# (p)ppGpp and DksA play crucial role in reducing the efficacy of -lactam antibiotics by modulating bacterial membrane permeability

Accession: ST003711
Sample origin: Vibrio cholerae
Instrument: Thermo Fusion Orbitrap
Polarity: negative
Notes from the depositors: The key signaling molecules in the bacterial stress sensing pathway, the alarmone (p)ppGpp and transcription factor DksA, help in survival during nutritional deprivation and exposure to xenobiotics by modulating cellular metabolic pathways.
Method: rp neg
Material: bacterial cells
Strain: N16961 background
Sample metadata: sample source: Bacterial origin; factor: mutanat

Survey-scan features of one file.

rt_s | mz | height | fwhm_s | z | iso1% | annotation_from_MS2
51 | 225.8974 | 9.5e4 | 25 | - | - |
51 | 215.8685 | 9.5e4 | 19 | - | - |
51 | 217.8656 | 6.6e4 | 11 | - | - |
51 | 580.0467 | 6.3e4 | 12 | 1 | 20 |
51 | 247.0937 | 6.3e4 | 7 | - | - |
51 | 245.1144 | 6.2e4 | 5 | - | - |
51 | 125.8731 | 4.8e4 | 21 | - | - |
51 | 217.0831 | 3.8e4 | 7 | - | - |
51 | 135.9019 | 3.7e4 | 25 | - | - |
51 | 227.8945 | 3.6e4 | 23 | - | - |
53 | 155.0097 | 4.4e5 | 7 | - | - | C5H3N2O4-
53 | 111.0198 | 2.7e5 | 7 | - | - |
53 | 218.8172 | 2.7e5 | 7 | - | - |
53 | 220.8143 | 2.7e5 | 7 | - | - |
53 | 222.8114 | 8.3e4 | 7 | - | - |
53 | 275.0887 | 5.9e4 | 21 | - | - |
53 | 191.0197 | 4.1e4 | 14 | - | - |
53 | 228.8461 | 4.0e4 | 11 | - | - |
53 | 183.8483 | 3.4e4 | 9 | - | - |
54 | 133.0141 | 2.0e6 | 12 | 1 | 4 | C4H5O5-
54 | 338.9889 | 2.2e5 | 55 | 1 | 6 | C6H13O12P2-
54 | 115.0035 | 1.7e5 | 11 | - | - |
54 | 257.8792 | 8.4e4 | 11 | - | - |
54 | 221.9026 | 7.9e4 | 12 | 1 | 6 |
54 | 190.9729 | 7.1e4 | 9 | - | - |
54 | 259.8763 | 5.0e4 | 9 | - | - |
54 | 119.9468 | 3.6e4 | 80 | - | - |
54 | 278.8286 | 3.4e4 | 9 | - | - |
56 | 257.8193 | 2.9e5 | 16 | - | - |
56 | 255.8222 | 2.9e5 | 16 | - | - |
56 | 259.8163 | 9.6e4 | 16 | - | - |
56 | 219.8455 | 6.3e4 | 21 | - | - |
56 | 197.9024 | 4.6e4 | 28 | - | - |
56 | 221.8425 | 4.1e4 | 19 | - | - |
56 | 251.0774 | 4.1e4 | 7 | - | - |
58 | 231.9317 | 1.2e5 | 80 | - | - |
58 | 217.9919 | 3.8e4 | 11 | - | - |
58 | 222.8299 | 3.7e4 | 18 | - | - |
58 | 224.8270 | 3.5e4 | 21 | - | - |
60 | 189.8580 | 5.5e4 | 18 | - | - |
60 | 166.9961 | 4.6e4 | 5 | - | - |
60 | 146.9232 | 3.9e4 | 14 | - | - |
62 | 145.0141 | 9.5e5 | 14 | 1 | 6 | Alpha-ketoglutaric acid, C5H6O5 [M-H]-
62 | 101.0242 | 3.0e5 | 14 | 1 | 5 |
62 | 460.2052 | 7.5e4 | 9 | - | - |
62 | 117.9285 | 5.8e4 | 89 | - | - |
63 | 112.9854 | 1.7e6 | 9 | 1 | 2 |
63 | 190.9284 | 7.7e4 | 34 | 1 | 6 |
63 | 166.9961 | 5.6e4 | 9 | - | - |
63 | 245.1144 | 5.5e4 | 9 | - | - |
63 | 68.9956 | 3.5e4 | 7 | - | - |
65 | 289.9369 | 3.4e4 | 12 | - | - |
67 | 306.0499 | 4.3e4 | 9 | - | - |
67 | 492.0776 | 4.1e4 | 9 | - | - |
69 | 134.0471 | 5.5e4 | 16 | - | - |
69 | 404.0146 | 4.3e4 | 16 | 1 | 11 |
69 | 243.0624 | 4.1e4 | 12 | - | - |
69 | 146.0821 | 3.6e4 | 9 | - | - |
70 | 346.0560 | 4.8e6 | 16 | 1 | 11 |
70 | 150.0420 | 9.8e5 | 9 | 1 | 6 |
70 | 362.0509 | 8.6e5 | 11 | 1 | 11 |
70 | 414.0434 | 2.7e5 | 16 | 1 | 10 | C11H14N5NaO9P-
70 | 247.0937 | 1.0e5 | 16 | - | - | C9H15N2O6-
70 | 347.0532 | 8.8e4 | 16 | - | - |
70 | 693.1193 | 8.3e4 | 12 | 1 | 25 | C20H27N10O14P2-
70 | 444.9729 | 7.6e4 | 16 | - | - |
70 | 218.0296 | 7.0e4 | 7 | - | - |
70 | 431.0336 | 4.4e4 | 18 | - | - |
70 | 409.0517 | 4.3e4 | 14 | 1 | 12 |
72 | 111.0198 | 5.7e5 | 9 | 1 | 4 |
72 | 215.0674 | 7.1e4 | 12 | 1 | 8 |
72 | 267.0723 | 6.6e4 | 9 | - | - | C9H15O9-
76 | 89.0242 | 1.1e6 | 9 | 1 | 3 |
76 | 157.0117 | 1.5e5 | 9 | - | - |
76 | 233.9469 | 8.1e4 | 9 | - | - |
76 | 174.0019 | 5.5e4 | 9 | - | - |
76 | 213.8893 | 4.3e4 | 9 | - | - |
76 | 146.9829 | 3.5e4 | 9 | - | - |
76 | 201.0381 | 3.4e4 | 7 | - | - |
77 | 96.9599 | 1.3e5 | 181 | - | - |
79 | 174.0407 | 1.0e5 | 14 | 1 | 9 |
81 | 306.0767 | 2.1e5 | 12 | 1 | 11 |
81 | 678.0958 | 9.7e4 | 16 | 1 | 22 | C20H30N3O19P2-
83 | 207.0024 | 9.6e4 | 9 | - | - |
85 | 122.0246 | 7.8e5 | 9 | 1 | 6 | C6H4NO2-
85 | 147.0297 | 7.1e5 | 11 | 1 | 6 |
85 | 190.0121 | 1.5e5 | 9 | - | - | C7H5NNaO4-
85 | 129.0192 | 1.4e5 | 11 | 1 | 7 |
85 | 312.9529 | 3.9e4 | 9 | - | - |
85 | 342.8777 | 3.7e4 | 7 | - | - |
86 | 187.8609 | 8.4e4 | 76 | - | - |
92 | 214.8800 | 5.7e4 | 48 | - | - |
93 | 207.9312 | 2.8e5 | 181 | - | - |
93 | 190.9284 | 8.9e4 | 44 | - | - |
93 | 146.9385 | 7.0e4 | 76 | - | - |
93 | 192.9288 | 5.0e4 | 51 | - | - |
93 | 146.9232 | 4.5e4 | 41 | - | - |
93 | 233.9309 | 3.9e4 | 76 | - | - |
95 | 191.0197 | 8.7e5 | 14 | 1 | 6 | Citric acid, C6H8O7 [M-H]-
95 | 235.9262 | 5.5e5 | 228 | 1 | 4 |
95 | 243.8995 | 1.2e5 | 16 | - | - |
95 | 289.9369 | 1.1e5 | 14 | - | - |
95 | 111.0086 | 5.6e4 | 14 | - | - |
95 | 245.8949 | 5.0e4 | 14 | - | - |
95 | 158.9784 | 4.4e4 | 55 | - | - |
97 | 267.0723 | 5.7e4 | 11 | 1 | 12 | C9H15O9-
97 | 260.1617 | 4.4e4 | 18 | 1 | 13 |
97 | 352.8538 | 3.7e4 | 71 | - | - |
97 | 132.8677 | 3.6e4 | 21 | - | - |
99 | 207.8367 | 6.4e4 | 48 | - | - |
99 | 217.8656 | 6.2e4 | 42 | - | - |
100 | 215.8685 | 9.2e4 | 44 | - | - |
100 | 205.8397 | 6.9e4 | 42 | - | - |
100 | 115.9205 | 4.7e4 | 85 | - | - |
104 | 135.0311 | 1.6e6 | 9 | 1 | 6 | C5H3N4O-
104 | 128.0352 | 3.0e5 | 12 | 1 | 6 |
104 | 203.0187 | 8.5e4 | 9 | - | - | C6H4N4NaO3-
104 | 252.9164 | 4.7e4 | 69 | - | - |
104 | 271.0063 | 4.1e4 | 9 | - | - |
106 | 285.9087 | 6.3e4 | 67 | - | - |
106 | 265.8510 | 4.2e4 | 48 | - | - |
108 | 145.9307 | 1.8e5 | 227 | - | - |
108 | 256.9552 | 5.3e4 | 50 | - | - |
109 | 239.9031 | 7.6e4 | 71 | - | - |
109 | 160.0614 | 7.1e4 | 11 | 1 | 7 | C6H10NO4-
113 | 182.9911 | 8.8e4 | 11 | - | - |
113 | 101.0242 | 5.0e4 | 11 | - | - |
115 | 115.0035 | 7.9e5 | 11 | 1 | 4 |
115 | 71.0137 | 5.8e4 | 11 | - | - |
115 | 199.9813 | 4.8e4 | 11 | - | - |
116 | 146.9233 | 3.6e4 | 18 | - | - |
118 | 303.9137 | 3.6e4 | 53 | - | - |
120 | 245.8949 | 3.5e4 | 21 | - | - |
122 | 129.9756 | 9.2e4 | 53 | - | - |
123 | 246.0174 | 6.9e5 | 9 | 1 | 9 |
123 | 96.9694 | 7.7e4 | 35 | - | - |
123 | 188.0564 | 4.8e4 | 11 | - | - |
123 | 192.9288 | 4.4e4 | 14 | - | - |
123 | 267.9994 | 3.7e4 | 9 | - | - |
125 | 330.0611 | 2.4e5 | 18 | 1 | 11 | Deoxyadenosine monophosphate, C10H14N5O6P [M-H]-
129 | 251.9131 | 3.7e4 | 11 | - | - |
131 | 117.0192 | 8.6e6 | 9 | 1 | 4 |
131 | 73.0293 | 7.4e5 | 9 | 1 | 3 |
131 | 257.0280 | 5.4e5 | 7 | 1 | 9 |
131 | 201.9969 | 2.6e5 | 9 | 1 | 5 |
131 | 185.0067 | 2.3e5 | 9 | 1 | 7 |
131 | 261.9419 | 2.1e5 | 11 | 1 | 7 |
131 | 287.9576 | 1.9e5 | 7 | 1 | 9 |
131 | 99.0086 | 1.8e5 | 9 | 1 | 4 |
131 | 277.8610 | 1.7e5 | 9 | 1 | 6 |
131 | 241.8843 | 1.6e5 | 9 | - | - |
131 | 243.8813 | 9.7e4 | 9 | - | - |
131 | 279.0100 | 8.4e4 | 9 | - | - |
131 | 216.9443 | 6.6e4 | 9 | - | - |
131 | 281.8551 | 5.5e4 | 9 | - | - |
131 | 174.9779 | 5.1e4 | 11 | - | - |
131 | 311.9244 | 4.6e4 | 11 | - | - |
131 | 233.9470 | 4.5e4 | 11 | - | - |
131 | 449.9481 | 3.7e4 | 7 | - | - |
131 | 259.0042 | 3.6e4 | 9 | - | - |
131 | 355.9451 | 3.6e4 | 9 | - | - |
131 | 232.9885 | 3.5e4 | 9 | - | - |
132 | 206.9887 | 8.4e4 | 12 | 1 | 8 |
134 | 197.8079 | 5.2e4 | 44 | - | - |
134 | 195.8109 | 4.3e4 | 16 | - | - |
136 | 214.8800 | 4.7e4 | 92 | - | - |
138 | 243.8995 | 7.0e4 | 28 | - | - |
138 | 117.9285 | 4.6e4 | 21 | - | - |
139 | 75.0086 | 2.4e5 | 181 | - | - |
139 | 192.9288 | 4.0e4 | 18 | - | - |
141 | 215.8685 | 6.5e4 | 120 | - | - |
141 | 217.8656 | 4.1e4 | 120 | - | - |
141 | 303.9137 | 3.5e4 | 133 | - | - |
143 | 256.9553 | 5.3e4 | 223 | - | - |
143 | 346.0560 | 3.7e4 | 25 | 1 | 17 | C10H13N5O7P-
143 | 248.0542 | 3.7e4 | 12 | 1 | 12 |
145 | 178.9777 | 1.3e5 | 198 | - | - |
146 | 289.0679 | 4.5e4 | 12 | 1 | 12 |
148 | 243.0624 | 5.3e4 | 12 | 1 | 8 |
150 | 93.0077 | 5.1e4 | 120 | - | - |
155 | 102.9566 | 4.1e4 | 37 | - | - |
155 | 192.9288 | 3.7e4 | 65 | - | - |
157 | 206.9727 | 1.0e5 | 207 | - | - |
157 | 207.8367 | 5.9e4 | 99 | - | - |
157 | 205.8397 | 5.6e4 | 44 | - | - |
157 | 117.9285 | 4.3e4 | 57 | - | - |
159 | 117.0192 | 3.9e4 | 21 | - | - |
161 | 119.9468 | 3.6e4 | 35 | - | - |
162 | 96.9694 | 5.1e4 | 48 | - | - |
166 | 158.9784 | 5.0e4 | 69 | - | - |
168 | 122.0246 | 5.6e4 | 32 | - | - |
175 | 321.0495 | 5.8e4 | 18 | - | - | Thymidine 5'-monophosphate, C10H15N2O8P [M-H]-
177 | 257.0781 | 1.9e5 | 14 | 1 | 12 | C10H13N2O6-
177 | 133.0505 | 3.9e4 | 9 | - | - |
184 | 611.1451 | 1.6e5 | 25 | 1 | 21 |
184 | 93.0077 | 4.5e4 | 23 | - | - |
184 | 117.0192 | 3.5e4 | 55 | - | - |
193 | 205.8396 | 6.2e4 | 27 | - | - |
196 | 122.0246 | 5.4e4 | 21 | - | - |
196 | 119.9468 | 4.2e4 | 11 | - | - |
200 | 93.0077 | 4.8e4 | 16 | - | - |
203 | 145.0505 | 7.6e4 | 9 | - | - |
203 | 119.9468 | 3.8e4 | 9 | - | - |
212 | 122.0246 | 5.5e4 | 7 | - | - |
212 | 117.9285 | 3.8e4 | 124 | - | - |
214 | 282.0846 | 9.0e4 | 9 | - | - | C10H12N5O5-
217 | 219.8454 | 5.3e4 | 207 | - | - |
217 | 119.9468 | 4.2e4 | 12 | - | - |
217 | 96.9694 | 4.1e4 | 160 | - | - |
223 | 160.8423 | 4.0e4 | 9 | - | - |
224 | 145.0505 | 7.9e5 | 9 | 1 | 7 |
224 | 213.0381 | 9.3e4 | 5 | - | - |
226 | 115.0399 | 1.8e5 | 9 | 1 | 6 |
226 | 87.0086 | 8.4e4 | 321 | - | - |
226 | 162.8390 | 4.6e4 | 189 | - | - |
226 | 265.8511 | 4.5e4 | 204 | - | - |
226 | 93.0077 | 4.5e4 | 21 | - | - |
228 | 189.8580 | 5.0e4 | 119 | - | - |
231 | 312.0952 | 1.4e5 | 5 | - | - |
231 | 329.0854 | 3.8e4 | 5 | - | - |
233 | 147.0661 | 5.8e5 | 7 | 1 | 6 |
233 | 245.1144 | 2.2e5 | 7 | - | - | Val-Glu, C10H18N2O5 [M-H]-
233 | 524.6266 | 1.2e5 | 19 | 2 | 36 |
233 | 215.0537 | 4.6e4 | 7 | - | - |
235 | 267.0737 | 1.6e6 | 7 | 1 | 11 |
235 | 335.0611 | 1.5e5 | 7 | - | - |
235 | 115.9205 | 4.4e4 | 81 | - | - |
237 | 282.0846 | 1.6e6 | 7 | 1 | 11 |
237 | 350.0720 | 1.9e5 | 7 | - | - |
237 | 328.0901 | 1.1e5 | 7 | - | - | C11H14N5O7-
237 | 345.0802 | 1.1e5 | 7 | - | - |
237 | 318.0612 | 7.9e4 | 7 | - | - |
239 | 117.0191 | 3.6e4 | 21 | - | - |
240 | 122.0246 | 5.4e4 | 108 | - | - |
240 | 131.0348 | 5.2e4 | 9 | - | - |
240 | 119.9468 | 4.5e4 | 28 | - | - |
242 | 438.5842 | 1.2e5 | 18 | 2 | 36 |
242 | 221.8425 | 3.6e4 | 207 | - | - |
242 | 603.6614 | 3.6e4 | 18 | 2 | 51 |
244 | 373.1003 | 1.9e5 | 7 | - | - |
247 | 251.0787 | 3.6e4 | 5 | - | - |
249 | 374.0873 | 5.4e4 | 11 | - | - |
249 | 102.9566 | 5.1e4 | 99 | - | - |
249 | 146.9385 | 5.0e4 | 269 | - | - |
253 | 560.1452 | 3.7e4 | 9 | 2 | 45 |
254 | 462.0670 | 4.7e5 | 9 | 1 | 15 | C14H18N5O11P [M-H]-
254 | 588.6561 | 1.1e5 | 9 | 2 | 44 |
254 | 484.0490 | 6.8e4 | 9 | 1 | 13 |
254 | 230.5298 | 5.7e4 | 9 | - | - |
256 | 244.0828 | 8.7e4 | 7 | - | - | C10H14NO6-
256 | 119.9468 | 5.0e4 | 11 | - | - |
258 | 187.8610 | 8.0e4 | 159 | - | - |
258 | 283.0686 | 7.0e4 | 5 | - | - |
258 | 160.8419 | 5.1e4 | 117 | - | - |
260 | 595.6639 | 2.3e6 | 9 | 2 | 50 |
260 | 622.1196 | 2.1e5 | 9 | 2 | 44 |
260 | 606.6549 | 2.0e5 | 9 | 2 | 52 |
260 | 261.0552 | 1.8e5 | 7 | - | - | C9H13N2O5S-
260 | 618.1476 | 3.8e4 | 5 | - | - |
263 | 274.0934 | 9.2e5 | 7 | 1 | 13 | C11H16NO7-
263 | 342.0808 | 6.9e4 | 5 | - | - | C12H17NNaO9-
265 | 96.9599 | 4.5e4 | 19 | - | - |
269 | 446.0721 | 6.1e4 | 9 | - | - | C14H17N5O10P-
272 | 477.1728 | 1.2e5 | 7 | - | - |
272 | 382.5506 | 7.4e4 | 19 | - | - |
274 | 131.0348 | 3.7e4 | 9 | - | - |
279 | 115.9205 | 5.7e4 | 46 | - | - |
283 | 646.2582 | 8.4e4 | 7 | - | - |
283 | 96.9599 | 4.0e4 | 32 | - | - |
286 | 259.1301 | 1.1e5 | 9 | 1 | 13 | C11H19N2O5-
286 | 535.0848 | 7.6e4 | 11 | 2 | 37 |
292 | 93.0077 | 5.0e4 | 74 | - | - |
295 | 218.1034 | 2.6e5 | 5 | - | - | pantothenic acid, C9H17NO5 [M-H]-
297 | 185.0455 | 4.9e5 | 5 | - | - | C8H9O5-
297 | 141.0556 | 3.5e5 | 7 | - | - |
297 | 97.0657 | 2.6e5 | 5 | - | - |
297 | 207.0275 | 1.5e5 | 5 | - | - |
300 | 119.9468 | 5.8e4 | 46 | - | - |
302 | 221.9469 | 8.0e4 | 282 | - | - |
308 | 324.0952 | 1.8e6 | 5 | 1 | 13 | C12H14N5O6-
308 | 392.0826 | 2.3e5 | 5 | - | - | C13H15N5NaO8-
308 | 387.0908 | 1.3e5 | 5 | - | - |
308 | 360.0719 | 7.2e4 | 5 | - | - | C12H15ClN5O6-
308 | 370.1006 | 6.9e4 | 5 | - | - | C13H16N5O8-
308 | 409.0727 | 5.2e4 | 5 | - | - |
308 | 460.0701 | 5.0e4 | 5 | - | - |
309 | 717.2952 | 5.1e5 | 7 | 1 | 31 | C29H45N6O15-
309 | 739.2774 | 7.6e4 | 7 | - | - |
311 | 309.0843 | 5.2e5 | 5 | 1 | 14 | C12H13N4O6-
311 | 149.0276 | 3.5e5 | 7 | - | - |
311 | 377.0717 | 5.4e4 | 5 | - | - | C13H14N4NaO8-
315 | 403.5559 | 5.9e4 | 18 | 2 | 25 |
316 | 117.0555 | 1.5e5 | 7 | - | - |
316 | 728.2287 | 1.4e5 | 9 | 1 | 39 | C30H34N9O13-
318 | 119.9468 | 6.0e4 | 16 | - | - |
318 | 96.9599 | 3.4e4 | 21 | - | - |
320 | 145.0505 | 7.4e4 | 9 | 1 | 6 |
320 | 190.9284 | 6.5e4 | 124 | - | - |
329 | 309.0843 | 3.4e4 | 7 | - | - |
331 | 181.0506 | 9.5e4 | 5 | - | - |
332 | 726.2130 | 5.8e4 | 9 | 1 | 35 |
334 | 547.0638 | 2.0e5 | 9 | 1 | 10 |
334 | 547.5654 | 6.3e4 | 9 | 2 | 33 |
336 | 227.0198 | 5.2e4 | 5 | - | - |
336 | 191.9462 | 5.1e4 | 142 | - | - |
338 | 128.0174 | 4.9e4 | 11 | 1 | 6 |
338 | 130.9440 | 4.1e4 | 34 | - | - |
340 | 342.0879 | 7.5e5 | 7 | 1 | 14 |
340 | 359.0781 | 1.9e5 | 7 | 1 | 13 |
340 | 332.0592 | 1.8e5 | 7 | 1 | 10 |
340 | 134.0471 | 7.2e4 | 11 | - | - |
340 | 115.9205 | 7.1e4 | 91 | - | - |
340 | 296.0824 | 6.9e4 | 7 | - | - |
340 | 229.0289 | 5.8e4 | 9 | - | - |
340 | 100.9334 | 3.6e4 | 131 | - | - |
345 | 93.0077 | 5.4e4 | 332 | - | - |
345 | 122.0246 | 4.9e4 | 25 | - | - |
349 | 129.0556 | 2.8e5 | 7 | 1 | 7 |
349 | 790.0668 | 3.7e4 | 9 | - | - |
350 | 229.1558 | 4.4e4 | 7 | - | - |
350 | 111.0198 | 3.6e4 | 149 | - | - |
354 | 122.0246 | 4.9e4 | 14 | - | - |
357 | 138.0559 | 3.7e4 | 5 | - | - |
363 | 183.0662 | 8.4e4 | 18 | 1 | 9 | C9H11O4-
368 | 344.1829 | 1.1e5 | 7 | 1 | 17 | C15H26N3O6-
368 | 122.0246 | 5.0e4 | 21 | - | - |
370 | 129.0556 | 5.7e5 | 7 | 1 | 6 |
370 | 197.0431 | 4.0e4 | 7 | - | - |
373 | 102.9566 | 6.7e4 | 131 | - | - |
375 | 165.0192 | 4.2e4 | 14 | - | - |
375 | 130.9440 | 4.0e4 | 11 | - | - |
377 | 115.9205 | 6.6e4 | 16 | - | - |
391 | 121.0293 | 6.4e4 | 9 | - | - |
393 | 122.0246 | 4.6e4 | 21 | - | - |
396 | 455.0976 | 6.5e5 | 7 | 1 | 18 |
398 | 115.9205 | 6.8e4 | 11 | - | - |
398 | 100.9334 | 3.9e4 | 57 | - | - |
414 | 111.0198 | 3.8e4 | 263 | - | - |
416 | 100.9334 | 3.8e4 | 12 | - | - |
428 | 421.1367 | 8.1e4 | 5 | 1 | 14 | C18H21N4O8-
428 | 375.1312 | 4.0e4 | 5 | - | - |
430 | 115.9205 | 7.7e4 | 32 | - | - |
432 | 145.9307 | 4.9e4 | 60 | - | - |
434 | 358.1986 | 5.0e4 | 9 | 1 | 20 | C16H28N3O6-
435 | 131.0712 | 1.1e5 | 9 | 1 | 8 |
435 | 172.0978 | 4.1e4 | 5 | - | - |
435 | 377.1357 | 3.5e4 | 7 | - | - |
441 | 100.9334 | 4.7e4 | 25 | - | - |
442 | 80.9747 | 7.4e4 | 92 | - | - |
442 | 87.0086 | 6.2e4 | 19 | - | - |
444 | 190.9284 | 5.5e4 | 174 | - | - |
444 | 122.0246 | 4.5e4 | 137 | - | - |
451 | 100.9334 | 5.1e4 | 14 | - | - |
453 | 165.0556 | 1.4e5 | 7 | - | - | 3-phenyllactic acid, C9H10O3 [M-H]-
460 | 115.9205 | 9.7e4 | 37 | - | - |
465 | 87.0086 | 6.0e4 | 94 | - | - |
467 | 173.0819 | 2.0e5 | 7 | 1 | 7 | Suberic acid, C8H14O4 [M-H]-
467 | 138.0195 | 3.6e4 | 9 | - | - |
469 | 244.9855 | 1.0e5 | 32 | 1 | 7 |
469 | 514.3249 | 3.4e4 | 5 | - | - |
471 | 191.9462 | 5.9e4 | 211 | - | - |
472 | 180.9893 | 6.4e4 | 34 | - | - |
474 | 171.0661 | 6.5e4 | 7 | - | - | C8H11O4-
478 | 146.9658 | 1.5e6 | 333 | - | - |
485 | 174.9560 | 3.3e5 | 342 | 1 | 4 |
485 | 259.9339 | 3.8e4 | 231 | - | - |
487 | 276.9918 | 1.4e5 | 53 | 1 | 8 | C6H4F6NaO4-
488 | 343.1400 | 7.4e4 | 9 | - | - | C16H23O8-
488 | 485.2044 | 5.1e4 | 7 | 1 | 24 | C24H29N4O7-
488 | 261.1345 | 4.0e4 | 9 | - | - |
490 | 137.0243 | 1.8e5 | 7 | - | - |
490 | 222.0021 | 6.2e4 | 7 | - | - |
490 | 192.9894 | 4.4e4 | 53 | - | - |
490 | 305.0231 | 3.4e4 | 75 | - | - |
492 | 212.9956 | 5.3e4 | 28 | - | - |
494 | 291.0075 | 1.1e5 | 62 | - | - |
494 | 231.0062 | 5.2e4 | 20 | - | - |
494 | 218.9862 | 4.7e4 | 18 | - | - |
501 | 241.0106 | 5.8e4 | 52 | - | - |
501 | 262.9762 | 5.3e4 | 11 | - | - |
501 | 277.0671 | 4.0e4 | 7 | - | - |
503 | 187.0975 | 8.0e5 | 7 | 1 | 9 | C9H15O4-
503 | 247.0012 | 1.2e5 | 23 | 1 | 6 |
503 | 228.9906 | 1.0e5 | 18 | - | - |
503 | 209.0795 | 9.6e4 | 7 | - | - | C9H14NaO4-
504 | 245.0018 | 6.9e4 | 27 | - | - |
504 | 145.0869 | 5.8e4 | 7 | - | - |
504 | 224.9956 | 3.8e4 | 39 | - | - |
504 | 206.9886 | 3.6e4 | 16 | - | - |
506 | 337.0293 | 3.9e4 | 64 | - | - |
506 | 171.1026 | 3.6e4 | 9 | - | - |
508 | 242.9437 | 1.0e5 | 254 | - | - |
510 | 121.9439 | 3.5e4 | 220 | - | - |
512 | 119.9468 | 1.0e5 | 245 | - | - |
512 | 323.0137 | 8.6e4 | 68 | 1 | 9 |
512 | 336.9932 | 3.7e4 | 60 | - | - |
513 | 197.9632 | 4.1e4 | 245 | - | - |
515 | 308.9980 | 2.0e5 | 37 | 1 | 8 | C7H5F7NaO4-
515 | 279.0074 | 7.2e4 | 20 | - | - |
519 | 230.9862 | 8.0e4 | 16 | - | - |
